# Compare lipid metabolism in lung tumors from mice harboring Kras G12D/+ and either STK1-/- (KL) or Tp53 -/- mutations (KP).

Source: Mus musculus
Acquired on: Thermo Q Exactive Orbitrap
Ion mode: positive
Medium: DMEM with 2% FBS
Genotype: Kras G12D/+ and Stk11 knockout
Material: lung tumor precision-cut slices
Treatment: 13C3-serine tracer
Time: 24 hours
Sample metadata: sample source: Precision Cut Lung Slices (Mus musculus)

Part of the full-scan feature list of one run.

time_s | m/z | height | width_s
851 | 647.561 | 9.2e5 | 5
851 | 672.592 | 8.5e5 | 6
851 | 1014.755 | 8.2e5 | 13
851 | 631.493 | 7.6e5 | 19
851 | 669.543 | 6.0e5 | 6
851 | 880.679 | 5.7e5 | 8
851 | 580.603 | 5.6e5 | 5
851 | 877.688 | 4.9e5 | 9
852 | 906.259 | 2.6e6 | 6
852 | 636.656 | 1.4e6 | 6
852 | 920.753 | 9.5e5 | 12
852 | 1292.217 | 4.7e5 | 4
853 | 677.654 | 2.3e6 | 5
854 | 654.666 | 1.9e6 | 7
854 | 571.549 | 1.7e6 | 6
854 | 932.756 | 5.3e5 | 16
854 | 553.519 | 3.0e6 | 6
854 | 818.663 | 2.4e6 | 9
854 | 622.577 | 1.7e6 | 6
854 | 1325.277 | 8.2e5 | 4
854 | 876.683 | 7.9e5 | 9
854 | 1303.295 | 6.5e5 | 5
854 | 1579.377 | 4.8e5 | 8
855 | 1318.233 | 4.0e6 | 5
855 | 1296.251 | 3.0e6 | 4
855 | 707.676 | 2.0e6 | 15
855 | 575.501 | 1.8e6 | 6
855 | 570.545 | 4.3e6 | 6
855 | 686.585 | 2.0e6 | 6
856 | 612.608 | 1.9e6 | 6
857 | 930.751 | 2.6e6 | 16
857 | 933.849 | 2.3e6 | 21
857 | 1534.405 | 8.2e5 | 13
857 | 828.684 | 8.0e5 | 9
857 | 791.695 | 1.4e6 | 10
857 | 728.582 | 1.2e6 | 6
857 | 942.745 | 9.2e5 | 10
857 | 674.629 | 8.4e5 | 7
857 | 929.748 | 6.7e5 | 16
857 | 899.747 | 5.5e5 | 21
857 | 967.818 | 4.8e5 | 8
858 | 814.713 | 4.9e6 | 6
858 | 802.632 | 2.7e6 | 10
858 | 927.741 | 2.3e6 | 18
858 | 582.544 | 1.0e6 | 10
858 | 679.585 | 7.4e5 | 6
858 | 1267.149 | 6.0e5 | 8
858 | 902.701 | 4.9e5 | 6
858 | 838.702 | 9.6e5 | 5
858 | 804.638 | 6.7e5 | 9
858 | 653.663 | 5.2e5 | 6
859 | 928.832 | 4.9e6 | 24
859 | 946.725 | 8.2e5 | 21
859 | 597.545 | 2.5e6 | 6
859 | 852.684 | 1.3e6 | 8
859 | 836.696 | 9.8e5 | 5
859 | 936.798 | 6.8e5 | 19
859 | 1028.864 | 6.4e5 | 24
859 | 943.715 | 6.4e5 | 19
860 | 790.692 | 2.2e6 | 15
860 | 846.666 | 1.6e6 | 10
860 | 885.774 | 1.5e6 | 19
860 | 803.636 | 1.4e6 | 10
860 | 928.744 | 1.4e6 | 19
860 | 861.637 | 9.1e5 | 10
860 | 635.501 | 8.0e5 | 5
860 | 888.837 | 7.1e5 | 26
860 | 1216.065 | 4.8e5 | 3
860 | 929.836 | 3.3e6 | 21
860 | 940.738 | 3.2e6 | 19
860 | 887.781 | 2.9e6 | 21
860 | 886.782 | 2.5e6 | 21
860 | 934.852 | 9.0e5 | 20
860 | 937.798 | 6.8e5 | 20
860 | 1174.054 | 6.4e5 | 5
860 | 1268.153 | 6.1e5 | 6
860 | 740.619 | 5.1e5 | 10
861 | 828.647 | 3.4e6 | 7
861 | 902.759 | 1.9e6 | 18
861 | 977.818 | 1.8e6 | 30
861 | 883.773 | 1.7e6 | 20
861 | 769.701 | 8.4e5 | 21
861 | 705.585 | 8.4e5 | 5
861 | 1031.875 | 5.5e5 | 33
861 | 875.656 | 5.3e5 | 45
861 | 672.577 | 8.6e5 | 15
861 | 862.639 | 5.0e5 | 12
862 | 845.662 | 3.2e6 | 11
862 | 908.806 | 3.1e6 | 19
862 | 853.687 | 7.3e5 | 9
862 | 563.539 | 3.4e6 | 7
862 | 884.772 | 2.5e6 | 22
862 | 888.784 | 1.8e6 | 14
862 | 829.651 | 1.8e6 | 7
862 | 704.582 | 1.7e6 | 6
862 | 758.383 | 1.5e6 | 5
862 | 606.618 | 1.5e6 | 6
862 | 706.670 | 1.2e6 | 6
862 | 1025.827 | 8.7e5 | 17
862 | 593.490 | 7.7e5 | 6
862 | 958.787 | 6.6e5 | 14
862 | 821.663 | 6.2e5 | 11
862 | 808.661 | 5.7e5 | 10
862 | 960.838 | 5.3e5 | 32
862 | 866.663 | 5.0e5 | 18
863 | 878.700 | 1.1e6 | 8
863 | 1225.139 | 1.1e6 | 5
863 | 846.685 | 1.1e6 | 15
863 | 1132.044 | 5.6e5 | 4
863 | 1029.868 | 4.8e5 | 18
863 | 581.550 | 3.6e6 | 7
863 | 1318.233 | 1.8e6 | 5
863 | 601.517 | 9.0e5 | 8
863 | 961.796 | 6.9e5 | 13
863 | 1030.805 | 4.8e5 | 12
864 | 871.678 | 1.1e6 | 13
864 | 1026.830 | 6.7e5 | 17
865 | 876.647 | 3.8e6 | 6
865 | 822.672 | 7.5e5 | 7
865 | 978.821 | 5.9e5 | 28
865 | 613.555 | 9.5e5 | 6
865 | 1023.820 | 6.3e5 | 16
866 | 596.561 | 2.9e6 | 6
866 | 868.730 | 2.9e6 | 14
866 | 898.628 | 5.2e5 | 6
866 | 973.805 | 4.2e6 | 30
866 | 771.647 | 1.4e6 | 22
866 | 879.703 | 6.7e5 | 8
866 | 980.767 | 6.2e5 | 23
866 | 826.713 | 5.7e5 | 5
866 | 823.678 | 4.9e5 | 12
867 | 999.811 | 1.5e6 | 18
867 | 676.536 | 5.1e5 | 6
869 | 976.815 | 4.1e6 | 32
869 | 696.626 | 1.7e6 | 6
869 | 822.732 | 4.8e5 | 7
869 | 646.611 | 1.1e6 | 8
869 | 1000.815 | 1.0e6 | 15
869 | 675.532 | 8.3e5 | 6
870 | 839.698 | 4.8e6 | 9
870 | 645.543 | 3.6e6 | 7
870 | 623.561 | 1.4e6 | 6
870 | 647.614 | 7.5e5 | 7
870 | 608.624 | 6.6e5 | 4
870 | 676.660 | 1.5e6 | 7
870 | 892.677 | 6.9e5 | 7
870 | 940.677 | 5.9e5 | 8
871 | 846.292 | 1.8e6 | 6
871 | 996.801 | 1.6e6 | 18
871 | 695.558 | 1.2e6 | 6
871 | 874.630 | 9.0e5 | 8
871 | 661.516 | 5.7e5 | 6
871 | 684.628 | 5.4e5 | 6
871 | 673.576 | 1.2e6 | 7
872 | 604.536 | 7.0e5 | 7
872 | 633.637 | 3.2e6 | 9
872 | 821.729 | 2.9e6 | 12
872 | 698.665 | 9.0e5 | 6
872 | 875.633 | 5.3e5 | 7
874 | 603.532 | 2.0e6 | 7
874 | 634.640 | 8.9e5 | 10
874 | 714.603 | 5.6e5 | 6
874 | 584.561 | 6.6e5 | 48
874 | 790.635 | 4.7e5 | 6
875 | 672.626 | 3.1e6 | 6
875 | 944.710 | 2.6e6 | 7
875 | 653.549 | 2.1e6 | 15
875 | 716.619 | 1.6e6 | 9
875 | 733.538 | 9.1e5 | 6
875 | 851.697 | 8.7e5 | 9
875 | 666.639 | 6.7e5 | 6
875 | 565.546 | 5.2e5 | 7
876 | 613.555 | 1.0e6 | 7
876 | 850.630 | 5.2e5 | 7
876 | 828.648 | 4.3e6 | 7
876 | 531.462 | 9.3e5 | 10
877 | 844.731 | 3.2e6 | 13
877 | 995.710 | 1.2e6 | 9
877 | 921.756 | 8.5e5 | 13
877 | 878.665 | 6.5e5 | 10
877 | 717.622 | 6.4e5 | 10
877 | 629.550 | 4.8e6 | 6
877 | 656.569 | 1.7e6 | 13
877 | 651.532 | 1.6e6 | 6
877 | 759.572 | 1.1e6 | 27
877 | 855.668 | 9.5e5 | 7
877 | 847.678 | 8.1e5 | 12
877 | 769.674 | 5.0e5 | 35
878 | 658.610 | 1.0e6 | 6
878 | 794.650 | 4.9e5 | 6
878 | 921.694 | 4.8e5 | 18
878 | 677.548 | 1.8e6 | 6
878 | 920.752 | 1.3e6 | 12
878 | 993.764 | 1.0e6 | 11
878 | 874.653 | 8.6e5 | 61
879 | 754.692 | 9.2e5 | 13
879 | 996.713 | 7.9e5 | 9
879 | 530.493 | 9.7e5 | 6
879 | 928.798 | 9.4e5 | 14
879 | 826.634 | 6.5e5 | 9
